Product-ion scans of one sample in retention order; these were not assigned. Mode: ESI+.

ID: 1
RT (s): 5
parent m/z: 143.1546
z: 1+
| ProductMz | height |
| :-: | :-: |
| 56.9653 | 8 |
| 70.0129 | 18 |
| 79.0181 | 100 |
| 88.0232 | 52 |
$$$$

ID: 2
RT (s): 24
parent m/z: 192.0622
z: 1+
| ProductMz | height |
| :-: | :-: |
| 100.0244 | 10 |
| 105.0034 | 4 |
| 110.0089 | 11 |
| 118.0351 | 3 |
| 128.0196 | 100 |
| 129.0199 | 12 |
| 146.0301 | 17 |
| 151.0354 | 14 |
$$$$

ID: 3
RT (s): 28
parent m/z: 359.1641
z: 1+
| ProductMz | height |
| :-: | :-: |
| 80.9480 | 60 |
| 82.9450 | 83 |
| 140.9035 | 6 |
| 164.9300 | 4 |
| 191.0771 | 100 |
| 192.0809 | 8 |
| 198.8629 | 4 |
| 200.8599 | 18 |
| 207.0512 | 8 |
| 214.0067 | 33 |
| 258.8180 | 4 |
$$$$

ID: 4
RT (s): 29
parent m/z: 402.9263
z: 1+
| ProductMz | height |
| :-: | :-: |
| 80.9480 | 12 |
| 129.1025 | 4 |
| 164.0293 | 3 |
| 169.0951 | 10 |
| 191.0771 | 100 |
| 192.0804 | 7 |
| 219.0832 | 9 |
| 249.0354 | 9 |
| 258.1454 | 4 |
| 285.0439 | 4 |
| 288.0927 | 3 |
$$$$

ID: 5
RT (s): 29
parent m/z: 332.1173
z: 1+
| ProductMz | height |
| :-: | :-: |
| 80.9480 | 51 |
| 82.9449 | 6 |
| 84.0810 | 4 |
| 119.1581 | 4 |
| 120.0033 | 16 |
| 129.1025 | 28 |
| 150.0139 | 4 |
| 164.0294 | 93 |
| 191.0413 | 4 |
| 191.0771 | 100 |
| 192.0799 | 4 |
| 214.0069 | 51 |
| 241.2102 | 4 |
| 273.9626 | 4 |
| 274.0774 | 6 |
| 291.1433 | 5 |
| 314.0849 | 4 |
| 332.1169 | 13 |
$$$$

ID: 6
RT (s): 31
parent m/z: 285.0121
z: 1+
| ProductMz | height |
| :-: | :-: |
| 80.9480 | 7 |
| 110.0714 | 9 |
| 169.0949 | 49 |
| 181.0977 | 4 |
| 191.0771 | 100 |
| 192.0808 | 8 |
| 209.0924 | 8 |
| 249.0355 | 9 |
$$$$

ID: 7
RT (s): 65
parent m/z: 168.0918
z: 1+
| ProductMz | height |
| :-: | :-: |
| 89.0598 | 3 |
| 120.0811 | 100 |
| 121.0844 | 34 |
| 122.0877 | 73 |
| 168.0928 | 6 |
$$$$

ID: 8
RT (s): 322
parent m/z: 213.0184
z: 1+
| ProductMz | height |
| :-: | :-: |
| 55.9851 | 5 |
| 61.0147 | 5 |
| 84.9598 | 62 |
| 86.1117 | 6 |
| 122.0191 | 12 |
| 125.9865 | 14 |
| 131.9301 | 7 |
| 132.0040 | 26 |
| 143.9972 | 27 |
| 149.9406 | 9 |
| 150.0143 | 100 |
| 167.0130 | 27 |
| 172.9569 | 13 |
| 172.9782 | 9 |
| 173.0304 | 61 |
| 189.0444 | 6 |
$$$$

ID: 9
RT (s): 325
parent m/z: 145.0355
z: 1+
| ProductMz | height |
| :-: | :-: |
| 60.9581 | 6 |
| 64.0162 | 100 |
| 72.0092 | 5 |
| 81.0145 | 32 |
| 90.0196 | 22 |
| 104.0304 | 19 |
| 113.0358 | 12 |
| 121.9665 | 10 |
| 122.0196 | 13 |
| 145.0358 | 8 |
$$$$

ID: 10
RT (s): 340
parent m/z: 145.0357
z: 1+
| ProductMz | height |
| :-: | :-: |
| 60.9581 | 5 |
| 64.0162 | 100 |
| 72.0093 | 5 |
| 81.0145 | 24 |
| 90.0197 | 15 |
| 104.0305 | 17 |
| 113.0359 | 10 |
| 121.9665 | 7 |
| 122.0196 | 10 |
| 145.0357 | 7 |
$$$$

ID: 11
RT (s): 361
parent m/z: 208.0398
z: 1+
| ProductMz | height |
| :-: | :-: |
| 84.9599 | 100 |
| 102.9704 | 14 |
| 125.9866 | 35 |
| 143.9972 | 33 |
| 167.0131 | 52 |
| 185.0240 | 3 |
$$$$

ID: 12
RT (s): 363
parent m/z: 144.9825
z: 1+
| ProductMz | height |
| :-: | :-: |
| 62.9295 | 11 |
| 64.0162 | 100 |
| 103.9557 | 8 |
| 104.0304 | 3 |
| 121.9665 | 41 |
| 144.9825 | 55 |
$$$$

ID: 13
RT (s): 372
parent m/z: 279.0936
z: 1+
| ProductMz | height |
| :-: | :-: |
| 57.0703 | 4 |
| 70.0610 | 4 |
| 77.0416 | 4 |
| 90.0224 | 4 |
| 151.1697 | 4 |
| 167.9892 | 4 |
| 179.2146 | 5 |
| 219.0575 | 18 |
| 279.0933 | 100 |
$$$$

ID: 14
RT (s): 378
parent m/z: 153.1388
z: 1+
| ProductMz | height |
| :-: | :-: |
| 89.0021 | 4 |
| 98.0073 | 3 |
| 111.0204 | 13 |
| 112.0181 | 100 |
| 113.0169 | 15 |
| 117.9597 | 5 |
| 121.0235 | 5 |
| 132.0357 | 3 |
| 133.0338 | 3 |
| 153.1389 | 74 |
$$$$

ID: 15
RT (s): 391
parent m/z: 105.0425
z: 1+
| ProductMz | height |
| :-: | :-: |
| 58.0655 | 8 |
| 60.0812 | 100 |
| 61.0845 | 8 |
| 64.0162 | 84 |
$$$$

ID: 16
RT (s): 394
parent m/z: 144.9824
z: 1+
| ProductMz | height |
| :-: | :-: |
| 62.9295 | 13 |
| 64.0162 | 49 |
| 87.0442 | 9 |
| 100.1122 | 2 |
| 103.9556 | 9 |
| 121.9665 | 29 |
| 144.9825 | 100 |
$$$$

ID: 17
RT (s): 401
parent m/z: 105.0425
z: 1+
| ProductMz | height |
| :-: | :-: |
| 58.0656 | 11 |
| 60.0812 | 100 |
| 61.0846 | 7 |
| 64.0162 | 77 |
$$$$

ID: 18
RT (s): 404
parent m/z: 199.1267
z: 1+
| ProductMz | height |
| :-: | :-: |
| 90.9767 | 8 |
| 169.0793 | 20 |
| 181.1159 | 100 |
| 182.1190 | 7 |
| 199.1269 | 20 |
$$$$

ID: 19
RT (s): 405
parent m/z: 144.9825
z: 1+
| ProductMz | height |
| :-: | :-: |
| 62.9295 | 11 |
| 64.0162 | 30 |
| 87.0441 | 6 |
| 103.9556 | 7 |
| 121.9664 | 28 |
| 123.9647 | 1 |
| 144.9825 | 100 |
$$$$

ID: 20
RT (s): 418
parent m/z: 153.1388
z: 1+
| ProductMz | height |
| :-: | :-: |
| 89.0020 | 3 |
| 111.0204 | 15 |
| 112.0181 | 100 |
| 113.0169 | 14 |
| 117.9597 | 4 |
| 121.0235 | 5 |
| 132.0360 | 4 |
| 133.0333 | 5 |
| 153.1388 | 29 |
$$$$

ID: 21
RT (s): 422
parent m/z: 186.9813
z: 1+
| ProductMz | height |
| :-: | :-: |
| 64.9277 | 5 |
| 108.0230 | 17 |
| 119.0140 | 16 |
| 123.9647 | 33 |
| 140.9519 | 6 |
| 144.9825 | 13 |
| 145.9860 | 6 |
| 146.0604 | 6 |
| 146.9807 | 100 |
| 147.0312 | 7 |
| 172.9780 | 9 |
$$$$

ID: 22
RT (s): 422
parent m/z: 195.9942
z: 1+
| ProductMz | height |
| :-: | :-: |
| 72.9374 | 11 |
| 113.9640 | 65 |
| 115.9644 | 3 |
| 131.9747 | 18 |
| 154.9905 | 100 |
| 155.9945 | 4 |
| 156.9907 | 7 |
$$$$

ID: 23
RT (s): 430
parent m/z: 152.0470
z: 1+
| ProductMz | height |
| :-: | :-: |
| 87.0041 | 6 |
| 88.0043 | 6 |
| 99.0139 | 11 |
| 110.0202 | 60 |
| 111.0203 | 100 |
| 112.0180 | 40 |
| 113.9638 | 12 |
| 115.9643 | 5 |
| 131.9746 | 3 |
$$$$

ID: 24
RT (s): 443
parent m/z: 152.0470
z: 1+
| ProductMz | height |
| :-: | :-: |
| 87.0041 | 9 |
| 88.0043 | 11 |
| 89.0019 | 4 |
| 97.0096 | 6 |
| 99.0140 | 14 |
| 100.0140 | 4 |
| 100.0288 | 9 |
| 110.0202 | 37 |
| 111.0204 | 100 |
| 112.0181 | 43 |
| 113.9639 | 12 |
| 115.9643 | 7 |
| 120.0257 | 6 |
| 131.9746 | 4 |
$$$$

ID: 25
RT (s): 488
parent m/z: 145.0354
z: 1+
| ProductMz | height |
| :-: | :-: |
| 60.9581 | 13 |
| 64.0162 | 29 |
| 72.0094 | 11 |
| 79.0181 | 5 |
| 80.0161 | 7 |
| 81.0145 | 100 |
| 81.0701 | 6 |
| 88.0234 | 4 |
| 89.0212 | 6 |
| 90.0196 | 69 |
| 91.0103 | 8 |
| 104.0304 | 5 |
| 121.9664 | 7 |
| 122.0196 | 32 |
| 140.9518 | 7 |
| 145.0357 | 5 |
$$$$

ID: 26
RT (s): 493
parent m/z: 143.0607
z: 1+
| ProductMz | height |
| :-: | :-: |
| 56.9653 | 9 |
| 70.0129 | 18 |
| 79.0180 | 100 |
| 88.0232 | 48 |
| 102.0339 | 5 |
$$$$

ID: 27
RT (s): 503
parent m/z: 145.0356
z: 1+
| ProductMz | height |
| :-: | :-: |
| 60.0449 | 4 |
| 60.9581 | 11 |
| 64.0162 | 29 |
| 72.0093 | 7 |
| 79.0181 | 5 |
| 80.0160 | 5 |
| 81.0145 | 100 |
| 81.0701 | 4 |
| 82.0051 | 5 |
| 89.0213 | 6 |
| 90.0197 | 69 |
| 91.0103 | 10 |
| 99.0249 | 4 |
| 104.0303 | 8 |
| 121.9664 | 8 |
| 122.0195 | 31 |
| 140.9516 | 5 |
| 145.0358 | 4 |
$$$$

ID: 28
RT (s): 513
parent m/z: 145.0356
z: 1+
| ProductMz | height |
| :-: | :-: |
| 60.0448 | 6 |
| 60.9582 | 13 |
| 64.0162 | 35 |
| 72.0093 | 13 |
| 80.0161 | 8 |
| 81.0145 | 100 |
| 89.0212 | 5 |
| 90.0196 | 72 |
| 91.0103 | 13 |
| 99.0251 | 6 |
| 100.0759 | 5 |
| 104.0303 | 5 |
| 113.0357 | 7 |
| 121.9665 | 5 |
| 122.0195 | 37 |
| 145.0357 | 5 |
$$$$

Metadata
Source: Staphylococcus aureus
Instrument: Q Exactive
Preparation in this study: Culture supernatants sampled every 30 min up to 210 min; reverse phase C18 LC-MS/MS, positive electrospray, Q Exactive.
Method: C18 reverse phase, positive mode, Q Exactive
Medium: cation-adjusted Mueller-Hinton broth
Material: culture supernatant
Time: 090 min
Study: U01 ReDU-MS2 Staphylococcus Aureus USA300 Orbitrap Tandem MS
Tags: RPMI, CA-MHB, Exo-metabolomics
